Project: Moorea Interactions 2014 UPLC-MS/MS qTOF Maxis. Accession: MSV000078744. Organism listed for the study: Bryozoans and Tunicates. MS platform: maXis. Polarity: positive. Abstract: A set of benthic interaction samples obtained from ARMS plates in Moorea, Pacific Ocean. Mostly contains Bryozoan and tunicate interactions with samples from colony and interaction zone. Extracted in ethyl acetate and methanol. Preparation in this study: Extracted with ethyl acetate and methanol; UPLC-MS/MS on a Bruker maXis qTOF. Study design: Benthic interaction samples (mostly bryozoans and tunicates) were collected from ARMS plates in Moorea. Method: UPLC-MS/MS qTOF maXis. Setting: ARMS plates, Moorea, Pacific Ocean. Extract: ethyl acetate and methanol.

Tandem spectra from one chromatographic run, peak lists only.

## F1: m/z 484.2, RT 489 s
strong (>30%): 228.1 229.1 283.1 484.2
medium (5-30%): 209.0 229.1 236.0 246.1 252.2 284.1

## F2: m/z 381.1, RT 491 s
strong (>30%): 98.9 99.0 109.0 116.9 119.0 124.9 148.9 184.0 274.9 313.0

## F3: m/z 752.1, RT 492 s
strong (>30%): 184.0
medium (5-30%): 59.4 168.0 185.0 203.1 361.0 362.0 392.0 393.0 565.2

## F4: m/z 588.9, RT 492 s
strong (>30%): 184.0 530.0 587.0 588.9
medium (5-30%): 281.0 348.0 355.7 428.5 459.1 589.0

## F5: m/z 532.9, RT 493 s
strong (>30%): 331.0 341.0 343.0 514.9 515.9 531.1 532.9
medium (5-30%): 409.5 440.8 443.1

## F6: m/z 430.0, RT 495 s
strong (>30%): 430.0
medium (5-30%): 54.2 95.0 114.0 121.0 211.3 295.0 318.0 427.1 429.7

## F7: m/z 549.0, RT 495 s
strong (>30%): 489.0 549.0
medium (5-30%): 244.1 264.9 436.9 437.9 453.5 490.0 547.1 548.9

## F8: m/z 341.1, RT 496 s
strong (>30%): 97.0 123.5 154.9 184.9 204.8 239.4 262.1 313.0 331.0 333.0

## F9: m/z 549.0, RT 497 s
strong (>30%): 549.0
medium (5-30%): 304.0 313.0 324.9 376.9 436.9 476.9 489.0 546.0 548.9

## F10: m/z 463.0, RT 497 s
strong (>30%): 109.0 115.5 163.0 210.4 294.9 299.4 351.0 373.1 463.0 463.1

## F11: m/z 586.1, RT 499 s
strong (>30%): 284.1 586.1
medium (5-30%): 150.5 159.0 171.0 301.0 408.5 421.0 544.9 586.0

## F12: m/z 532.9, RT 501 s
strong (>30%): 81.3 122.9 361.9 514.9 529.1 532.9
medium (5-30%): 487.2 515.9 530.1 531.0

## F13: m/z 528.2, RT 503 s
strong (>30%): 224.9 272.1 283.1 311.1 528.2
medium (5-30%): 206.9 244.1 284.1 408.5 528.3

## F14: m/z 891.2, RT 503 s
strong (>30%): 506.1 507.1
medium (5-30%): 221.0 244.9 304.4 335.9 407.0 441.0 472.8 537.0

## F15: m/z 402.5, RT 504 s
strong (>30%): 82.3 103.0 116.0 203.0 221.0 246.0 339.0 341.0 343.0 401.0

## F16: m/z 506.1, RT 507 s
strong (>30%): 108.0 124.9 200.1 237.0 245.5 418.0 474.9 503.1 503.1 506.1

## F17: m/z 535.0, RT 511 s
strong (>30%): 181.0 192.9 208.0 216.0 244.9 277.0 475.0 533.0 533.1 535.0

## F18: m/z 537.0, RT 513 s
strong (>30%): 142.9 212.9 249.0 251.0 256.1 292.0 296.0 424.9 535.0 537.0

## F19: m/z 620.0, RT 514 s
strong (>30%): 133.0 319.9 380.5 392.1 454.9 550.0 617.0 618.0 618.1 620.0

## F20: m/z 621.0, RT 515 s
strong (>30%): 184.0 619.0 619.0 620.9 621.0
medium (5-30%): 164.0 258.0 281.0 549.1 563.0

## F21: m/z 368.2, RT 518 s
strong (>30%): 368.2
medium (5-30%): 75.4 96.1 107.0 153.0 154.8 170.5 184.0 191.2 193.0

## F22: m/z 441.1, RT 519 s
strong (>30%): 104.0 139.0 141.0 180.9 197.0 201.0 241.1 309.0 429.0 441.1

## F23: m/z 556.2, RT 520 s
strong (>30%): 283.1 300.1 556.2
medium (5-30%): 241.9 283.1 284.1 301.1 448.0 554.0 554.5

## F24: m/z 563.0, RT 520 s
strong (>30%): 197.0 370.0 563.0
medium (5-30%): 78.1 104.0 141.6 238.9 503.0 560.0 561.0

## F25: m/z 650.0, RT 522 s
strong (>30%): 222.9 244.0 280.0 456.0 535.0 590.0 596.8 646.0 647.0 650.0

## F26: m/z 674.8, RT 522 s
strong (>30%): 184.0 313.1 407.9 674.8
medium (5-30%): 274.1 311.1 314.1 328.9 364.0 406.9

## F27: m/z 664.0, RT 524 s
strong (>30%): 115.0 166.0 288.0 523.2 653.0 660.1 661.0 662.0 662.0 664.0

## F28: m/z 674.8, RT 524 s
strong (>30%): 299.1 311.1 347.0 539.0 617.0 617.0 650.0 671.5 672.0 674.8

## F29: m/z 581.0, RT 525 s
strong (>30%): 147.0 173.0 300.1 578.1
medium (5-30%): 120.0 133.0 171.0 185.0 301.1 579.1

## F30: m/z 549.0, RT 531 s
strong (>30%): 71.7 165.0 188.0 206.9 341.0 375.9 489.0 546.0 547.0 549.0

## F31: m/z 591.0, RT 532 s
strong (>30%): 591.0
medium (5-30%): 122.0 241.0 406.0 414.0 426.1 478.9 554.0 554.5 589.0

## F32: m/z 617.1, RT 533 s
strong (>30%): 252.1 312.1 312.1 474.2 475.2 492.2 614.1 615.1 617.1 617.1

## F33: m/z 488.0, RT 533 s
strong (>30%): 138.9 226.8 227.0 235.0 245.1 366.7 390.9 392.0 439.6 488.0

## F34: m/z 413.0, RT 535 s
strong (>30%): 184.0 188.9 300.9 413.0
medium (5-30%): 104.0 141.4 145.0 261.0 367.0 393.1

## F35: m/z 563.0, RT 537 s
strong (>30%): 197.0 560.0 561.0 563.0
medium (5-30%): 179.0 180.0 236.0 388.0 500.0 501.0

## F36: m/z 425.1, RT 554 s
strong (>30%): 425.1
medium (5-30%): 240.8 263.7 264.9 313.0 315.0 321.7 336.5 358.9 424.8

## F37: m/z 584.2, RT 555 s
strong (>30%): 311.1 584.2
medium (5-30%): 283.1 300.1 301.1 312.1 328.1 329.1 337.0 584.3

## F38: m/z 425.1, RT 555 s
strong (>30%): 425.1
medium (5-30%): 123.0 199.4 222.8 242.8 263.0 303.0 328.1 342.6 388.8

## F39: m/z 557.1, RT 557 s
strong (>30%): 557.1
medium (5-30%): 212.9 256.1 286.1 300.1 311.1 317.0 433.6 484.6 486.0

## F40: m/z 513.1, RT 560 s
strong (>30%): 256.1 513.1
medium (5-30%): 230.1 257.1 283.1 383.9 496.5 511.0 511.4 513.2

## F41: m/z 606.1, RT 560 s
strong (>30%): 300.1 322.0 606.0 606.1
medium (5-30%): 276.0 323.0 328.1 388.0 434.0 435.0

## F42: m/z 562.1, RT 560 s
strong (>30%): 226.8 256.1 284.1 562.1
medium (5-30%): 59.1 257.1 286.1 350.0 559.1 560.2

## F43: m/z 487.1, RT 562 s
strong (>30%): 487.1
medium (5-30%): 109.0 200.1 251.8 312.1 374.0 484.1 485.0 485.1 487.1

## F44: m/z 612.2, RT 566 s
strong (>30%): 311.1 312.1
medium (5-30%): 230.4 241.3 283.1 284.1 298.1 609.0 610.0 612.2

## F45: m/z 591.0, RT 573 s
strong (>30%): 210.9 591.0
medium (5-30%): 335.0 336.1 418.0 419.0 478.9 531.0 532.0 589.1

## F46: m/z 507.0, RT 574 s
strong (>30%): 505.0 507.0
medium (5-30%): 217.0 221.0 393.0 395.0 441.0 504.0 507.0 507.1

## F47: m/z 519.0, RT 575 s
strong (>30%): 407.0 519.0
medium (5-30%): 112.3 390.5 408.0 448.9 517.1 519.1
weak (<5%): 137.0 251.0

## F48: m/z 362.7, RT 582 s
strong (>30%): 111.0 123.0 131.0 158.9 226.8 249.0 361.0 361.0 363.0 363.0

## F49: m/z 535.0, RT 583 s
strong (>30%): 150.9 153.0 181.2 191.1 244.8 250.0 362.9 521.0 533.0 533.1

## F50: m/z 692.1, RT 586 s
strong (>30%): 184.0
medium (5-30%): 158.9 163.9 226.8 313.1 319.9 688.0 688.0 689.0 690.1

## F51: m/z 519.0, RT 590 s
strong (>30%): 408.0 517.0 519.0
medium (5-30%): 202.9 215.0 407.0 409.5 517.1 519.0 519.1

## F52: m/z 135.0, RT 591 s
strong (>30%): 50.7 88.4 92.0 106.0 107.0 119.0 120.0 121.0
medium (5-30%): 77.1 77.6

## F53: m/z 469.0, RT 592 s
strong (>30%): 123.0 135.0 172.0 207.9 309.0 382.0 465.9 466.9 469.0
medium (5-30%): 299.0

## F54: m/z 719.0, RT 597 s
strong (>30%): 184.0 339.1 719.0
medium (5-30%): 226.8 284.9 369.0 381.7 392.0 522.5 715.1

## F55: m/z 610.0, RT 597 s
strong (>30%): 145.0 173.0 175.0 187.0 201.0 209.0 283.1 311.1 459.1 610.0

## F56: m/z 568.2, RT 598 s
strong (>30%): 226.8 284.1 311.1 568.2
medium (5-30%): 76.6 158.9 283.1 285.1 312.1 568.1

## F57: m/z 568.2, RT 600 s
strong (>30%): 226.8 284.1 311.1 312.1 568.2
medium (5-30%): 158.9 283.1 285.1 312.1 313.1

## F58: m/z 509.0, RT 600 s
strong (>30%): 397.0 509.0
medium (5-30%): 122.0 151.1 218.0 266.9 370.9 450.0 469.0 507.0

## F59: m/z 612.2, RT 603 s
strong (>30%): 311.1 612.2
medium (5-30%): 145.0 147.0 181.0 283.1 328.1 354.1 356.1 383.0

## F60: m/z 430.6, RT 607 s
strong (>30%): 158.9 226.8
medium (5-30%): 126.8 165.0 207.0 290.1 304.0 362.0 370.9 404.6

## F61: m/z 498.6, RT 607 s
strong (>30%): 158.9 226.8
medium (5-30%): 93.2 123.0 193.0 238.1 414.1 428.9 496.0 497.0

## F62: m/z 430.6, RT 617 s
strong (>30%): 158.9 311.1
medium (5-30%): 90.9 140.0 146.2 156.0 183.9 217.0 242.9 431.0

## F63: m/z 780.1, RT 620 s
strong (>30%): 184.0 776.0
medium (5-30%): 185.0 362.7 615.2 639.2 776.1 777.0 778.1 780.1

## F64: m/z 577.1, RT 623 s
strong (>30%): 577.1
medium (5-30%): 86.1 140.9 224.9 295.0 329.1 335.0 351.0 575.1 577.0

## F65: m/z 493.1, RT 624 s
strong (>30%): 269.0 381.0 493.1
medium (5-30%): 223.0 248.0 270.0 289.0 382.0 491.0 491.1

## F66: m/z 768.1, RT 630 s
strong (>30%): 184.0 362.7
medium (5-30%): 185.0 226.8 247.7 287.0 430.6 705.0 768.0 768.1

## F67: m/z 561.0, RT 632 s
strong (>30%): 449.0 559.1 559.1 561.0
medium (5-30%): 158.9 218.8 336.9 558.1 558.9 559.1

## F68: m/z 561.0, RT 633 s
strong (>30%): 226.8 449.0 450.0 558.1 559.1 561.0 561.2
medium (5-30%): 501.1 557.1 559.0

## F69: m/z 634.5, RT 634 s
strong (>30%): 226.8
medium (5-30%): 158.9 362.7 571.2 575.1 631.0 631.1 632.0 632.1 634.2

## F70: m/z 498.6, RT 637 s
strong (>30%): 226.8
medium (5-30%): 123.0 158.9 222.4 227.8 228.8 362.7 423.9 496.0 496.1

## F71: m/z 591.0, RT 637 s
strong (>30%): 265.0 283.1 313.8 338.1 477.0 529.1 587.0 588.1 589.1
medium (5-30%): 591.1

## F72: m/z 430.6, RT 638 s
strong (>30%): 90.9 158.9 431.0
medium (5-30%): 191.0 226.8 318.9 370.2 388.0 429.0 431.0

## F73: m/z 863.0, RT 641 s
strong (>30%): 861.0 861.1 863.0
medium (5-30%): 88.5 189.0 238.0 239.6 306.9 363.9 831.0

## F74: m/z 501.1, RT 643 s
strong (>30%): 158.9 499.1 501.1 501.1
medium (5-30%): 130.1 227.8 344.9 373.2 464.3 501.0

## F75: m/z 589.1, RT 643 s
strong (>30%): 587.1 589.1
medium (5-30%): 121.0 499.1 515.1 527.1 529.1 586.1 587.0 589.1

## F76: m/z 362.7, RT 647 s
strong (>30%): 151.0 158.9 226.8 233.0 289.0 360.9 361.0 361.0 361.0 363.0

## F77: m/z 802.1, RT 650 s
strong (>30%): 73.8 121.0 158.9 184.0 226.8 732.0 743.0 744.0 799.1 802.1

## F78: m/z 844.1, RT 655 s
strong (>30%): 90.9 165.1 216.8 259.0 300.8 573.0 741.2 828.1 842.1 844.1

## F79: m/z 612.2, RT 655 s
strong (>30%): 612.2
medium (5-30%): 116.4 162.0 226.8 270.8 555.1 609.0 610.1 610.2 612.1

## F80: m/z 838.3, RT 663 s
strong (>30%): 226.8 362.7 430.6
medium (5-30%): 132.6 265.0 384.0 498.6 766.0 767.0 836.2

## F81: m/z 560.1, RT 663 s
strong (>30%): 557.1 558.1 560.1 560.2
medium (5-30%): 219.0 226.8 248.9 427.0 429.1 499.1

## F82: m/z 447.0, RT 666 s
strong (>30%): 445.0 447.0
medium (5-30%): 123.0 359.1 379.0 413.0 431.0 445.0 445.0 445.1

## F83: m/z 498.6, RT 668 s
strong (>30%): 158.9 226.8
medium (5-30%): 48.9 73.4 172.9 177.1 279.0 293.0 496.0 497.0

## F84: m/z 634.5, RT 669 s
strong (>30%): 226.8
medium (5-30%): 46.9 131.2 158.9 186.1 209.3 359.0 630.7 631.1 634.1

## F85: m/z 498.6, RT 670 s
strong (>30%): 158.9 226.8
medium (5-30%): 119.7 120.4 140.5 158.1 188.6 204.3 279.0 430.9

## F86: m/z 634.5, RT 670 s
strong (>30%): 158.9 226.8
medium (5-30%): 153.0 196.7 207.0 228.8 362.7 502.1 632.1 634.1

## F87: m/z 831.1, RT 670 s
strong (>30%): 226.8 831.1
medium (5-30%): 332.1 352.7 359.0 422.6 452.2 703.1 767.0 767.0

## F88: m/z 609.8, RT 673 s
strong (>30%): 148.9 157.0 220.9 266.8 354.8 355.8 356.8 609.8
medium (5-30%): 283.1 422.9

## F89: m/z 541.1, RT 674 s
strong (>30%): 72.8 158.9 203.0 226.8 256.1 321.0 330.7 537.9 539.0 541.1

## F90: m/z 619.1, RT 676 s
strong (>30%): 617.1 619.1
medium (5-30%): 226.8 365.0 375.0 422.9 615.1 616.2 617.1 619.0

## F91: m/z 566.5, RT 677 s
strong (>30%): 158.9 226.8 284.1
medium (5-30%): 196.0 283.1 285.1 311.1 312.1 366.7 563.0

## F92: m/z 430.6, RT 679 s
strong (>30%): 158.9 226.8 227.8 248.9 293.0 362.9 429.0 429.1 431.0
medium (5-30%): 81.1

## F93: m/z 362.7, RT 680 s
strong (>30%): 132.9 158.9 177.1 226.8 281.0 305.0 361.0 361.0 362.9
medium (5-30%): 124.5

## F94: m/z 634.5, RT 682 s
strong (>30%): 158.9 226.8
medium (5-30%): 227.8 235.0 277.0 430.6 631.0 631.1 631.1 632.1

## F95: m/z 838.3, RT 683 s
strong (>30%): 173.0 185.0 362.7 430.6 766.0 767.0
medium (5-30%): 173.7 175.0 175.0 498.6

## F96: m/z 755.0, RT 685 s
strong (>30%): 619.1 620.1 685.0
medium (5-30%): 158.9 359.0 686.0 686.0 752.1 753.0 755.2

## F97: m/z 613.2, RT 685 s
strong (>30%): 611.1 613.2
medium (5-30%): 152.1 153.0 226.8 307.0 329.0 376.0 608.9 612.9

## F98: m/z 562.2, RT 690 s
strong (>30%): 562.1
medium (5-30%): 226.8 253.0 262.1 335.0 351.0 560.1 561.9 562.0 562.0

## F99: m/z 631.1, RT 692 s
strong (>30%): 158.9 226.8 631.1
medium (5-30%): 294.7 297.0 541.2 627.2 627.2 628.2 631.1

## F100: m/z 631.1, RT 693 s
strong (>30%): 226.8 631.1
medium (5-30%): 320.9 362.7 627.2 628.2 628.2 628.9 629.1 629.5

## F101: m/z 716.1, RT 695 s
strong (>30%): 122.0 226.8 305.1 339.1 488.6 647.1 648.1 649.1 655.0 714.1

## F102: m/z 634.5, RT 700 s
strong (>30%): 226.8
medium (5-30%): 46.7 148.8 158.9 294.7 352.9 519.0 520.0 571.1 632.1

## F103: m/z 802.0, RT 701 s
strong (>30%): 67.6 226.8 313.9 362.7 430.6 673.2 743.9 799.0 799.1 802.0

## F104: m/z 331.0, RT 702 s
strong (>30%): 240.1 258.9 271.9 274.6 329.0 331.0
medium (5-30%): 218.9 293.0 314.9
weak (<5%): 218.3

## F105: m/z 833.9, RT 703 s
strong (>30%): 183.9 226.8 362.6 430.6 765.9 766.9 832.0
medium (5-30%): 498.5 767.9 834.0

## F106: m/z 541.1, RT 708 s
strong (>30%): 539.1 541.1
medium (5-30%): 177.7 193.0 255.8 258.6 346.0 541.0 541.0 541.1

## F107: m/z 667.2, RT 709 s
strong (>30%): 226.8 667.2
medium (5-30%): 109.0 158.9 189.0 283.1 354.7 433.0 616.6 663.2

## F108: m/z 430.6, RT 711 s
strong (>30%): 158.9
medium (5-30%): 117.0 159.9 226.8 260.9 275.0 288.9 429.0 429.0 430.9

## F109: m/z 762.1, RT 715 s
strong (>30%): 135.0 184.0 216.8 226.8 362.7 496.0 759.0 759.1 762.1
medium (5-30%): 227.0

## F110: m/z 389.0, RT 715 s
strong (>30%): 75.0 389.0
medium (5-30%): 108.0 168.0 178.9 226.8 271.3 342.6 387.0 389.1

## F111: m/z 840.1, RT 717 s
strong (>30%): 158.9 226.8 294.7 294.7 362.7 430.6 840.1
medium (5-30%): 498.6 566.5 634.4

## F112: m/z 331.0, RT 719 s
strong (>30%): 189.7 221.0 264.9 329.0 331.0
medium (5-30%): 173.7 240.1 283.0 300.2
weak (<5%): 196.6

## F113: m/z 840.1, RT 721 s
strong (>30%): 226.8 362.7 430.6 840.1
medium (5-30%): 294.8 343.4 431.7 498.6 499.6 566.5

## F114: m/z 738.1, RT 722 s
strong (>30%): 120.3 133.0 184.0 226.8 251.0 391.0 501.2 589.1 598.1 702.0

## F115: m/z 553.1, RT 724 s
strong (>30%): 550.3 553.1
medium (5-30%): 82.9 150.9 179.0 210.1 268.1 288.1 483.0 552.9

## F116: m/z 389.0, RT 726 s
strong (>30%): 311.6 387.0 389.0
medium (5-30%): 157.0 204.0 275.9 288.9 328.1 331.0 373.0

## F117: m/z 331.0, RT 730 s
strong (>30%): 62.5 114.7 171.3 172.3 221.0 274.9 315.0 329.0 331.0
medium (5-30%): 273.0

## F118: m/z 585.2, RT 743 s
strong (>30%): 226.8 583.2 585.2
medium (5-30%): 69.5 129.6 193.0 315.0 386.3 446.9 585.1
